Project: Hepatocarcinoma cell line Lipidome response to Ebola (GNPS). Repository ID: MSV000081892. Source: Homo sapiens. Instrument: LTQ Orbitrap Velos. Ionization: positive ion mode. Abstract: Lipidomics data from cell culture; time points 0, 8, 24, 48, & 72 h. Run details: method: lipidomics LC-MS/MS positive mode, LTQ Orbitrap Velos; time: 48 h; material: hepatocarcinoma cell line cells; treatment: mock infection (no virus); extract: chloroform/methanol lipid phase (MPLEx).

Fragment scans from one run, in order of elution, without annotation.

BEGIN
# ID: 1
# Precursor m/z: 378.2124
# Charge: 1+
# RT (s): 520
mz & Relative intensity \\
360.339 & 100 \\
361.220 & 61 \\
99.138 & 57 \\
97.096 & 53 \\
113.058 & 44 \\
115.100 & 32 \\
318.326 & 30 \\
157.156 & 29 \\
359.397 & 25 \\
343.410 & 22 \\
END

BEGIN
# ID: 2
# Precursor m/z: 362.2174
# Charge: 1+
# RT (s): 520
mz & Relative intensity \\
345.174 & 100 \\
241.295 & 69 \\
119.046 & 49 \\
240.276 & 34 \\
344.230 & 31 \\
120.021 & 23 \\
99.076 & 15 \\
123.164 & 14 \\
113.152 & 12 \\
115.011 & 10 \\
END

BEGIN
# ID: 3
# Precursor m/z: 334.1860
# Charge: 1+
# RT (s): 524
mz & Relative intensity \\
316.271 & 100 \\
317.233 & 94 \\
101.072 & 43 \\
169.165 & 38 \\
171.103 & 38 \\
115.103 & 30 \\
299.164 & 25 \\
167.051 & 25 \\
99.036 & 23 \\
123.087 & 23 \\
END

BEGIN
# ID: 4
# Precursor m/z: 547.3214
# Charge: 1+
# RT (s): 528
mz & Relative intensity \\
529.414 & 100 \\
530.383 & 33 \\
487.492 & 26 \\
417.205 & 19 \\
528.528 & 17 \\
459.385 & 12 \\
489.399 & 10 \\
511.421 & 10 \\
485.533 & 8 \\
503.317 & 7 \\
END

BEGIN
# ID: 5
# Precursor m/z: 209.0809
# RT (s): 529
mz & Relative intensity \\
190.985 & 100 \\
149.039 & 87 \\
167.048 & 47 \\
151.099 & 7 \\
163.168 & 6 \\
113.146 & 3 \\
181.177 & 3 \\
165.025 & 2 \\
135.099 & 2 \\
121.145 & 2 \\
END

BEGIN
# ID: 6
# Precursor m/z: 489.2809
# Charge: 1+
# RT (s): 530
mz & Relative intensity \\
471.382 & 100 \\
472.304 & 38 \\
480.871 & 35 \\
401.225 & 18 \\
470.461 & 17 \\
453.410 & 15 \\
429.059 & 14 \\
431.246 & 13 \\
433.288 & 12 \\
359.347 & 11 \\
END

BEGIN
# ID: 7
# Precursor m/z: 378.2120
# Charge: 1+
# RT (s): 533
mz & Relative intensity \\
360.301 & 100 \\
115.028 & 66 \\
99.096 & 64 \\
361.234 & 57 \\
157.041 & 51 \\
113.049 & 48 \\
101.109 & 37 \\
248.148 & 37 \\
111.094 & 33 \\
141.089 & 29 \\
END

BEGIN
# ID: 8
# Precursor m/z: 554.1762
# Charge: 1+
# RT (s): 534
mz & Relative intensity \\
537.425 & 100 \\
536.419 & 64 \\
371.160 & 43 \\
535.377 & 23 \\
519.380 & 17 \\
494.384 & 17 \\
496.276 & 14 \\
423.291 & 13 \\
323.246 & 13 \\
381.151 & 13 \\
END

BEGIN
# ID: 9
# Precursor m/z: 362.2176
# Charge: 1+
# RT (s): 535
mz & Relative intensity \\
119.086 & 100 \\
120.089 & 60 \\
241.273 & 25 \\
240.269 & 13 \\
243.288 & 3 \\
362.215 & 3 \\
121.092 & 2 \\
END

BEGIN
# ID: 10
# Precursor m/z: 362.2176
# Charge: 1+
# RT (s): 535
mz & Relative intensity \\
241.254 & 100 \\
345.101 & 97 \\
119.077 & 75 \\
240.268 & 58 \\
120.111 & 48 \\
344.182 & 46 \\
99.106 & 21 \\
97.089 & 15 \\
123.068 & 14 \\
327.219 & 13 \\
END

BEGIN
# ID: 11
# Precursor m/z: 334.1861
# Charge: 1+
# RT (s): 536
mz & Relative intensity \\
317.247 & 100 \\
316.227 & 80 \\
169.080 & 32 \\
101.111 & 31 \\
274.177 & 29 \\
97.096 & 26 \\
115.128 & 22 \\
171.046 & 22 \\
299.224 & 21 \\
149.044 & 21 \\
END

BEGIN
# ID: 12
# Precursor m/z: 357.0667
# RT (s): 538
mz & Relative intensity \\
357.068 & 100 \\
287.007 & 30 \\
285.010 & 11 \\
286.010 & 10 \\
268.997 & 9 \\
267.999 & 3 \\
266.997 & 2 \\
123.041 & 2 \\
198.975 & 1 \\
183.959 & 1 \\
END

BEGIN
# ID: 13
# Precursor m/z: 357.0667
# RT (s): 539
mz & Relative intensity \\
268.991 & 100 \\
339.296 & 91 \\
297.220 & 44 \\
311.274 & 40 \\
286.973 & 36 \\
321.295 & 35 \\
267.161 & 32 \\
123.141 & 22 \\
113.043 & 21 \\
225.128 & 21 \\
END

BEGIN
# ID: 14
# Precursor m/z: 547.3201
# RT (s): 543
mz & Relative intensity \\
529.484 & 100 \\
530.407 & 45 \\
487.255 & 29 \\
528.823 & 21 \\
417.317 & 20 \\
489.280 & 15 \\
459.440 & 11 \\
311.252 & 10 \\
501.427 & 8 \\
485.541 & 8 \\
END

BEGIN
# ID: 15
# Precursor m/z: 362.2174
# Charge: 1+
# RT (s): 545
mz & Relative intensity \\
345.191 & 100 \\
344.268 & 43 \\
157.056 & 24 \\
99.003 & 23 \\
113.131 & 22 \\
119.143 & 17 \\
123.099 & 16 \\
96.982 & 15 \\
115.143 & 13 \\
327.162 & 11 \\
END

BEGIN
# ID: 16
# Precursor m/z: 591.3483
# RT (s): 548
mz & Relative intensity \\
573.373 & 100 \\
574.362 & 50 \\
531.316 & 23 \\
533.316 & 22 \\
529.451 & 19 \\
461.320 & 16 \\
503.455 & 14 \\
517.252 & 9 \\
545.424 & 8 \\
547.154 & 7 \\
END

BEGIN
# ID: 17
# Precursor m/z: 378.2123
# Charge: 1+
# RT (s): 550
mz & Relative intensity \\
99.057 & 100 \\
360.341 & 94 \\
113.079 & 76 \\
115.117 & 72 \\
361.240 & 72 \\
123.144 & 58 \\
111.130 & 54 \\
157.109 & 49 \\
141.113 & 44 \\
248.231 & 39 \\
END

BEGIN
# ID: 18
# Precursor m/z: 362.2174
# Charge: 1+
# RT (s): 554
mz & Relative intensity \\
345.243 & 100 \\
344.273 & 30 \\
99.122 & 22 \\
113.036 & 18 \\
327.294 & 16 \\
123.060 & 15 \\
157.160 & 13 \\
215.210 & 9 \\
343.306 & 8 \\
302.293 & 8 \\
END

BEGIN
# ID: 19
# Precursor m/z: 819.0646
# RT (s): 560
mz & Relative intensity \\
773.107 & 100 \\
801.027 & 72 \\
689.371 & 24 \\
801.829 & 19 \\
547.428 & 12 \\
759.603 & 10 \\
758.763 & 8 \\
775.456 & 7 \\
802.663 & 7 \\
573.469 & 6 \\
END

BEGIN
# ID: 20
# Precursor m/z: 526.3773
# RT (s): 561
mz & Relative intensity \\
508.428 & 100 \\
184.067 & 21 \\
507.464 & 20 \\
509.407 & 18 \\
185.052 & 8 \\
186.047 & 4 \\
506.463 & 4 \\
518.019 & 2 \\
327.309 & 2 \\
466.237 & 2 \\
END

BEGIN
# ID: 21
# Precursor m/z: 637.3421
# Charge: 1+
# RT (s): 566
mz & Relative intensity \\
353.189 & 100 \\
581.283 & 99 \\
637.343 & 99 \\
525.221 & 26 \\
165.032 & 15 \\
297.126 & 13 \\
241.063 & 7 \\
229.099 & 3 \\
239.084 & 2 \\
525.153 & 2 \\
END

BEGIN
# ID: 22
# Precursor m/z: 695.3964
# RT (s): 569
mz & Relative intensity \\
637.342 & 100 \\
695.397 & 53 \\
581.281 & 13 \\
353.187 & 5 \\
123.042 & 4 \\
184.075 & 3 \\
193.085 & 3 \\
181.084 & 3 \\
195.100 & 3 \\
223.095 & 2 \\
END

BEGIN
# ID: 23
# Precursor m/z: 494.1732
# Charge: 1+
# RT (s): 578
mz & Relative intensity \\
476.383 & 100 \\
475.446 & 82 \\
477.338 & 26 \\
433.291 & 19 \\
434.246 & 14 \\
457.469 & 12 \\
435.287 & 12 \\
364.270 & 11 \\
157.094 & 9 \\
459.147 & 9 \\
END

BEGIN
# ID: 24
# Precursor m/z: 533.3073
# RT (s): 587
mz & Relative intensity \\
515.428 & 100 \\
524.808 & 37 \\
516.380 & 37 \\
473.216 & 32 \\
475.354 & 29 \\
514.659 & 27 \\
445.443 & 25 \\
403.234 & 22 \\
459.257 & 17 \\
497.433 & 14 \\
END

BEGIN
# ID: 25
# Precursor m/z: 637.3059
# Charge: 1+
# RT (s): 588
mz & Relative intensity \\
581.262 & 100 \\
393.092 & 69 \\
337.025 & 25 \\
525.171 & 23 \\
469.130 & 16 \\
413.066 & 9 \\
449.172 & 6 \\
363.237 & 5 \\
315.096 & 4 \\
371.185 & 3 \\
END

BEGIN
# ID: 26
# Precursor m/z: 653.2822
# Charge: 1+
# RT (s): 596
mz & Relative intensity \\
597.315 & 100 \\
369.234 & 20 \\
541.260 & 11 \\
447.228 & 6 \\
329.134 & 3 \\
385.164 & 2 \\
END

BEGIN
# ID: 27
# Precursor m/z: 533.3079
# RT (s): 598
mz & Relative intensity \\
515.458 & 100 \\
473.342 & 26 \\
475.278 & 24 \\
524.824 & 22 \\
403.293 & 22 \\
516.345 & 21 \\
514.733 & 18 \\
497.185 & 17 \\
445.362 & 15 \\
487.425 & 13 \\
END

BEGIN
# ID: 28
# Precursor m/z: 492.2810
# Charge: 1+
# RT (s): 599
mz & Relative intensity \\
474.404 & 100 \\
475.326 & 75 \\
473.455 & 66 \\
362.227 & 58 \\
113.153 & 28 \\
457.364 & 27 \\
157.160 & 26 \\
123.078 & 22 \\
456.516 & 21 \\
432.457 & 20 \\
END

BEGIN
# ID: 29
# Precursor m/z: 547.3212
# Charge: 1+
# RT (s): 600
mz & Relative intensity \\
529.382 & 100 \\
530.360 & 54 \\
417.242 & 28 \\
487.302 & 23 \\
489.443 & 17 \\
528.528 & 13 \\
311.220 & 11 \\
512.404 & 10 \\
511.450 & 10 \\
459.495 & 10 \\
END

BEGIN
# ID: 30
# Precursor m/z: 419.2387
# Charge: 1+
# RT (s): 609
mz & Relative intensity \\
401.230 & 100 \\
363.211 & 32 \\
402.299 & 30 \\
359.177 & 17 \\
331.283 & 11 \\
383.307 & 10 \\
361.285 & 10 \\
123.123 & 7 \\
345.339 & 7 \\
373.326 & 6 \\
END

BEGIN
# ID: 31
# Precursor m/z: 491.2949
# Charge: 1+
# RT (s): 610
mz & Relative intensity \\
474.461 & 100 \\
475.394 & 52 \\
473.522 & 47 \\
362.297 & 41 \\
157.099 & 29 \\
432.364 & 27 \\
123.137 & 22 \\
457.432 & 20 \\
113.044 & 15 \\
403.376 & 13 \\
END

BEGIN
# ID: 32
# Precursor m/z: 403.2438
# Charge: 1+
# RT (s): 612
mz & Relative intensity \\
269.256 & 100 \\
174.179 & 88 \\
385.310 & 66 \\
283.254 & 45 \\
270.277 & 26 \\
386.245 & 26 \\
329.137 & 19 \\
384.220 & 18 \\
284.247 & 14 \\
343.113 & 12 \\
END

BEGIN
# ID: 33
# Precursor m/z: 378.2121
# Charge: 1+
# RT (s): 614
mz & Relative intensity \\
360.342 & 100 \\
99.123 & 54 \\
248.086 & 52 \\
361.206 & 51 \\
141.114 & 47 \\
97.042 & 34 \\
100.977 & 29 \\
111.124 & 28 \\
157.092 & 28 \\
359.288 & 23 \\
END

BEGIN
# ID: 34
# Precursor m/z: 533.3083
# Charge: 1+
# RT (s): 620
mz & Relative intensity \\
515.435 & 100 \\
516.395 & 39 \\
524.817 & 36 \\
473.397 & 31 \\
514.565 & 23 \\
475.278 & 21 \\
403.265 & 20 \\
497.459 & 18 \\
445.291 & 15 \\
498.432 & 11 \\
END

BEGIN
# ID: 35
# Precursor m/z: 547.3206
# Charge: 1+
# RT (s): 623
mz & Relative intensity \\
529.470 & 100 \\
530.412 & 58 \\
528.859 & 25 \\
417.329 & 22 \\
487.391 & 18 \\
512.373 & 16 \\
459.383 & 12 \\
489.383 & 11 \\
511.483 & 10 \\
471.371 & 9 \\
END

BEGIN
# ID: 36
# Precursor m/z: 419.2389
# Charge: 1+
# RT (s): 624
mz & Relative intensity \\
401.323 & 100 \\
363.083 & 22 \\
402.307 & 18 \\
383.439 & 15 \\
359.261 & 12 \\
373.326 & 11 \\
400.458 & 10 \\
123.147 & 8 \\
361.223 & 8 \\
331.336 & 7 \\
END

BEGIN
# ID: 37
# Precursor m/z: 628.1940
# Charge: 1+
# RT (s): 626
mz & Relative intensity \\
371.033 & 100 \\
593.247 & 40 \\
223.047 & 36 \\
445.110 & 31 \\
355.100 & 26 \\
611.468 & 16 \\
610.563 & 9 \\
389.126 & 7 \\
592.587 & 6 \\
225.085 & 5 \\
END

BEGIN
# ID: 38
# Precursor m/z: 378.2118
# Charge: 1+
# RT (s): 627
mz & Relative intensity \\
360.367 & 100 \\
361.228 & 67 \\
115.132 & 47 \\
97.098 & 40 \\
113.104 & 39 \\
141.131 & 37 \\
123.152 & 35 \\
359.345 & 34 \\
343.235 & 29 \\
111.131 & 25 \\
END

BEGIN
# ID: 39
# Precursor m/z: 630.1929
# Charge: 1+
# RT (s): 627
mz & Relative intensity \\
373.167 & 100 \\
595.283 & 95 \\
447.154 & 51 \\
357.169 & 43 \\
612.619 & 42 \\
223.138 & 40 \\
371.273 & 38 \\
613.502 & 28 \\
611.556 & 28 \\
372.291 & 28 \\
END

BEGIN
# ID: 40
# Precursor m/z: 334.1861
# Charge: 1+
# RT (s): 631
mz & Relative intensity \\
317.259 & 100 \\
316.286 & 64 \\
169.154 & 36 \\
171.178 & 31 \\
113.077 & 28 \\
101.064 & 26 \\
149.062 & 22 \\
157.160 & 22 \\
274.103 & 21 \\
167.047 & 17 \\
END

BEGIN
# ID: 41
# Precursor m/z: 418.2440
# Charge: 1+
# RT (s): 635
mz & Relative intensity \\
123.081 & 100 \\
401.309 & 87 \\
109.101 & 87 \\
123.117 & 74 \\
121.100 & 48 \\
113.059 & 44 \\
97.064 & 44 \\
307.109 & 41 \\
151.147 & 39 \\
111.045 & 39 \\
END

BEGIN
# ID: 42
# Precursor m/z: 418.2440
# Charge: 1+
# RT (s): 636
mz & Relative intensity \\
401.355 & 100 \\
363.212 & 25 \\
402.311 & 24 \\
359.179 & 22 \\
373.345 & 12 \\
383.351 & 10 \\
361.334 & 8 \\
123.121 & 8 \\
345.251 & 7 \\
400.493 & 7 \\
END

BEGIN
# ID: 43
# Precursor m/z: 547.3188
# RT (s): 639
mz & Relative intensity \\
529.473 & 100 \\
530.445 & 42 \\
487.281 & 17 \\
417.340 & 16 \\
489.400 & 14 \\
528.668 & 14 \\
459.355 & 8 \\
512.391 & 7 \\
237.288 & 7 \\
311.209 & 7 \\
END

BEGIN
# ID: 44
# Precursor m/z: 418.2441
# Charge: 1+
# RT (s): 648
mz & Relative intensity \\
123.081 & 100 \\
109.101 & 87 \\
401.305 & 83 \\
97.065 & 58 \\
307.111 & 55 \\
123.117 & 48 \\
326.696 & 48 \\
125.095 & 44 \\
184.232 & 40 \\
363.175 & 40 \\
END

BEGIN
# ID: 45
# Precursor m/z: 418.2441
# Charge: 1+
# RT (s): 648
mz & Relative intensity \\
401.295 & 100 \\
363.208 & 33 \\
402.321 & 23 \\
359.130 & 18 \\
361.206 & 17 \\
331.323 & 16 \\
373.256 & 15 \\
400.460 & 15 \\
357.366 & 11 \\
127.062 & 10 \\
END

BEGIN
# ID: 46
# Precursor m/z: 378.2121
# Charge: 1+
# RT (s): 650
mz & Relative intensity \\
360.293 & 100 \\
361.174 & 78 \\
115.064 & 54 \\
141.092 & 52 \\
99.034 & 50 \\
157.091 & 48 \\
113.083 & 45 \\
248.090 & 37 \\
123.102 & 35 \\
97.116 & 32 \\
END

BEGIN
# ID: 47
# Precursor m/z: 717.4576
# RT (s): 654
mz & Relative intensity \\
700.448 & 100 \\
644.399 & 33 \\
191.133 & 10 \\
532.186 & 8 \\
588.338 & 5 \\
410.182 & 4 \\
698.871 & 3 \\
END

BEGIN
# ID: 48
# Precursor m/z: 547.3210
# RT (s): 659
mz & Relative intensity \\
529.421 & 100 \\
530.381 & 42 \\
237.178 & 23 \\
417.313 & 20 \\
528.674 & 18 \\
487.227 & 17 \\
459.419 & 15 \\
512.420 & 12 \\
489.365 & 12 \\
311.379 & 10 \\
END

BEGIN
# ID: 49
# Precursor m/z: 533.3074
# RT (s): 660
mz & Relative intensity \\
515.428 & 100 \\
524.846 & 54 \\
473.305 & 35 \\
403.231 & 33 \\
516.419 & 30 \\
475.422 & 24 \\
445.312 & 23 \\
514.814 & 19 \\
497.310 & 15 \\
489.203 & 14 \\
END

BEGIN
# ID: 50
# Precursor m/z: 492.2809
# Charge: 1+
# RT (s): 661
mz & Relative intensity \\
474.409 & 100 \\
475.276 & 57 \\
473.457 & 55 \\
362.299 & 38 \\
432.257 & 30 \\
457.272 & 25 \\
123.158 & 20 \\
403.304 & 17 \\
456.335 & 17 \\
111.047 & 15 \\
END

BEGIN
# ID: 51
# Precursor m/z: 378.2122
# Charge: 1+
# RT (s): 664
mz & Relative intensity \\
360.241 & 100 \\
361.218 & 91 \\
115.048 & 65 \\
99.012 & 61 \\
359.318 & 54 \\
113.055 & 51 \\
97.087 & 45 \\
157.026 & 42 \\
248.167 & 40 \\
123.122 & 36 \\
END

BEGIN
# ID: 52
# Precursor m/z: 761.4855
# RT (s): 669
mz & Relative intensity \\
219.151 & 100 \\
744.531 & 19 \\
743.632 & 14 \\
688.459 & 10 \\
631.373 & 8 \\
632.392 & 7 \\
203.124 & 7 \\
687.780 & 5 \\
701.401 & 4 \\
576.330 & 4 \\
END

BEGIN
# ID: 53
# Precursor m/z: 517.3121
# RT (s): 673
mz & Relative intensity \\
499.263 & 100 \\
500.229 & 34 \\
457.173 & 31 \\
387.151 & 26 \\
459.282 & 23 \\
429.242 & 14 \\
385.200 & 13 \\
255.131 & 12 \\
443.271 & 10 \\
473.008 & 10 \\
END

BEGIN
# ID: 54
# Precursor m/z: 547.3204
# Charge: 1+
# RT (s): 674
mz & Relative intensity \\
529.446 & 100 \\
530.458 & 60 \\
417.292 & 28 \\
487.422 & 22 \\
528.700 & 19 \\
459.354 & 18 \\
311.363 & 16 \\
489.197 & 15 \\
503.403 & 12 \\
512.421 & 10 \\
END

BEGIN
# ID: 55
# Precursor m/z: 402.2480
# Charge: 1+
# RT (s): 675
mz & Relative intensity \\
385.370 & 100 \\
283.294 & 66 \\
386.301 & 37 \\
329.166 & 25 \\
343.161 & 19 \\
367.320 & 16 \\
255.214 & 14 \\
345.278 & 12 \\
359.258 & 10 \\
347.236 & 10 \\
END

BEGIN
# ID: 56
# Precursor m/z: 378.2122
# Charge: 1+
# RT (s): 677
mz & Relative intensity \\
360.316 & 100 \\
361.153 & 54 \\
97.132 & 53 \\
123.123 & 49 \\
111.075 & 47 \\
113.036 & 46 \\
248.110 & 46 \\
115.133 & 45 \\
157.077 & 41 \\
359.438 & 38 \\
END

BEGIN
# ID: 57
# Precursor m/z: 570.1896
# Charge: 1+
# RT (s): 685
mz & Relative intensity \\
521.157 & 100 \\
373.114 & 29 \\
553.436 & 24 \\
371.146 & 16 \\
372.307 & 10 \\
552.356 & 10 \\
520.368 & 9 \\
551.379 & 8 \\
535.373 & 6 \\
561.986 & 6 \\
END

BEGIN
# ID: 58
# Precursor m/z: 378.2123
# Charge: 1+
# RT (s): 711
mz & Relative intensity \\
360.312 & 100 \\
113.070 & 46 \\
361.288 & 44 \\
123.096 & 41 \\
115.153 & 38 \\
97.084 & 33 \\
157.004 & 31 \\
141.128 & 29 \\
111.147 & 22 \\
248.179 & 22 \\
END

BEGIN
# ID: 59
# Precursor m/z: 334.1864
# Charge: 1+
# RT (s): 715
mz & Relative intensity \\
317.221 & 100 \\
316.254 & 84 \\
171.130 & 44 \\
97.057 & 38 \\
115.052 & 36 \\
169.095 & 30 \\
99.133 & 28 \\
149.074 & 23 \\
299.328 & 21 \\
157.070 & 21 \\
END

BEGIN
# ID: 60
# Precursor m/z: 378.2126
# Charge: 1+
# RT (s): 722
mz & Relative intensity \\
360.304 & 100 \\
361.275 & 69 \\
99.035 & 60 \\
115.049 & 49 \\
359.310 & 46 \\
157.123 & 44 \\
141.110 & 33 \\
122.974 & 32 \\
111.083 & 32 \\
248.234 & 29 \\
END
